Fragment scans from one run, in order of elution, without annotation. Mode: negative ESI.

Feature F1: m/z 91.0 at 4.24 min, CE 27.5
[59.0,4], [70.9,5], [88.7,3], [90.9,100]

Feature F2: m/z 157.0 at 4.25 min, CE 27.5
[71.1,1], [84.9,1], [99.0,1], [112.0,1], [113.0,6], [125.1,1], [127.0,1], [128.1,1], [138.1,1], [139.1,2], [157.1,100]

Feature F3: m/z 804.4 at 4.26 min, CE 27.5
[706.9,4], [725.1,16], [734.9,14], [744.9,9], [749.5,10], [758.4,4], [759.3,5], [763.2,28], [763.9,30], [767.3,8], [768.2,10], [773.3,80], [774.4,16], [777.4,15], [778.2,5], [779.5,100], [780.3,16], [782.0,6], [783.3,76], [784.1,38], [784.8,5], [787.9,16], [789.1,66], [789.8,79], [794.0,72], [794.8,8]

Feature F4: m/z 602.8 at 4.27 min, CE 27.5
[591.8,100]

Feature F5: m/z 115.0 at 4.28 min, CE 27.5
[70.9,4], [96.0,1], [96.9,1], [115.0,100]

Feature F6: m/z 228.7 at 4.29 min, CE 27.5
[130.0,4], [167.1,7], [184.4,20], [185.0,67], [189.0,100], [197.2,8], [207.1,4], [211.2,7]

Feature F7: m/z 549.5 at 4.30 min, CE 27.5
[463.3,100], [464.5,27], [487.3,72], [488.4,20], [531.4,49], [532.3,18]

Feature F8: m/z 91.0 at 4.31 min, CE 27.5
[59.0,3], [71.0,7], [88.9,2], [90.9,100]

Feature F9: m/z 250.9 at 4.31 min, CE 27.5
[96.9,27], [125.9,36], [137.8,11], [179.0,20], [188.8,26], [205.8,29], [206.8,100], [232.3,17], [233.1,18], [234.2,7], [234.9,13]

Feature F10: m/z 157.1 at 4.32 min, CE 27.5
[71.0,1], [113.1,5], [125.0,1], [138.9,3], [157.0,100]

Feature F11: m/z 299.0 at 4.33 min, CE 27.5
[172.7,8], [180.3,4], [181.2,6], [224.0,100], [225.0,7], [237.0,13], [254.3,11], [255.2,27], [266.1,8], [280.0,10], [281.0,30], [282.1,13], [283.0,13]

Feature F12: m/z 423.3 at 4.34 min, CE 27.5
[154.0,53], [167.0,23], [193.4,7], [254.1,7], [259.4,6], [303.1,5], [321.4,11], [334.2,6], [343.8,13], [346.2,6], [350.4,11], [355.0,5], [359.0,7], [362.0,8], [377.1,13], [378.0,34], [379.2,26], [380.2,8], [387.1,8], [390.2,5], [392.5,10], [405.0,100], [406.2,39], [407.1,8], [423.4,6]

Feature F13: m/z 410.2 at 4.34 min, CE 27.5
[128.0,40], [154.0,4], [252.0,5], [281.2,100], [282.2,16], [365.2,10], [366.2,20], [367.1,4], [391.5,6], [392.3,8]

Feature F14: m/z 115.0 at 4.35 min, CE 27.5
[71.0,7], [97.0,1], [115.0,100]

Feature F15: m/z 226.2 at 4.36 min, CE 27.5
[167.1,4], [182.1,7], [184.0,100], [185.1,8]

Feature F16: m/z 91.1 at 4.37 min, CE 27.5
[58.9,3], [71.0,3], [89.0,1], [90.9,100]

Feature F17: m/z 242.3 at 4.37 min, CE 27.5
[74.0,6], [86.0,16], [167.1,18], [167.9,5], [180.1,100], [181.1,20], [197.2,7], [198.2,14], [199.0,7], [212.8,4], [224.0,29], [225.1,8]

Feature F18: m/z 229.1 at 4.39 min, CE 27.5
[111.1,100], [154.9,7], [184.3,9], [185.0,24], [188.9,17]

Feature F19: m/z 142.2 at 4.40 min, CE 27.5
[71.0,2], [97.1,1], [98.9,1], [101.1,2], [113.2,2], [122.9,2], [125.9,1], [126.9,2], [142.2,100]

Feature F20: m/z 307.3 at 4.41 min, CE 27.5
[233.2,4], [245.2,4], [259.2,100], [260.3,17], [261.2,87], [262.2,15], [279.0,7], [289.2,6]

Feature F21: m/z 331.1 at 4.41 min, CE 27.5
[162.1,76], [189.2,5], [243.2,38], [244.2,4], [253.0,4], [269.2,67], [270.1,10], [287.2,100], [288.2,14], [313.2,42], [314.3,6]

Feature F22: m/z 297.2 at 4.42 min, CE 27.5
[235.2,100], [236.2,15], [278.3,5], [279.2,46], [280.2,9]

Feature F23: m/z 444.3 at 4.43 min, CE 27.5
[128.0,52], [146.0,96], [147.0,5], [194.0,4], [253.1,9], [271.2,31], [272.2,6], [314.3,14], [315.3,66], [316.1,15], [339.2,5], [355.7,4], [382.4,10], [399.4,7], [400.3,62], [401.3,16], [425.6,15], [426.2,100], [427.3,34]

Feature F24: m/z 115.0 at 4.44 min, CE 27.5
[70.9,6], [97.0,1], [115.0,100]

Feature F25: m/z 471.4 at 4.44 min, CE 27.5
[153.8,16], [205.1,11], [255.1,12], [261.2,16], [278.4,25], [293.0,14], [294.0,12], [327.1,12], [341.3,16], [343.9,18], [346.5,20], [357.2,14], [366.4,32], [397.3,18], [398.5,24], [410.7,36], [426.2,100], [427.2,69], [428.2,63], [438.0,12], [438.7,13], [440.2,19], [444.0,12], [449.0,15], [452.2,32], [453.2,72], [454.3,83], [455.3,11]

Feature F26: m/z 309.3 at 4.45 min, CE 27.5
[247.2,100], [248.3,15], [265.3,5], [291.1,54], [292.2,10]

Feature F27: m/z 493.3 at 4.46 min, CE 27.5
[373.3,27], [448.0,5], [449.2,5], [450.4,5], [475.2,100], [476.3,21]

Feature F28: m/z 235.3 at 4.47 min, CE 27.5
[79.0,70], [163.2,13], [166.6,4], [173.0,17], [176.2,11], [178.0,24], [179.1,11], [188.9,4], [191.1,96], [192.2,17], [193.1,14], [194.9,10], [201.2,6], [206.1,6], [206.9,6], [209.4,5], [212.8,10], [217.2,16], [220.3,100], [225.8,6]

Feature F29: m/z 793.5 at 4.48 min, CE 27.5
[323.3,19], [435.3,5], [453.3,100], [454.4,37], [532.3,4], [566.4,63], [567.5,14], [646.5,45], [647.4,22], [663.5,94], [664.6,22], [680.6,5], [775.3,33], [776.3,32], [777.3,13]

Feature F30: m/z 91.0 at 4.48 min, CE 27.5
[59.0,5], [71.0,8], [89.0,3], [91.0,100]

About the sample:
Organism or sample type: Rattus norvegicus
MS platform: Thermo Q Exactive Orbitrap
Preparation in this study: Brain hemisphere flash frozen in liquid nitrogen; reversed phase ACE Excel 2 C18-PFP column (100 x 2.1 mm, 2 um); Thermo Q Exactive Orbitrap, positive and negative modes.
Sample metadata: material: brain tissue; method: negative mode, reversed phase C18-PFP; chromatography: Reversed phase; ACE Excel 2 C18-PFP (100 x 2.1mm, 2um)
Data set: Cocaine administration and withdrawal
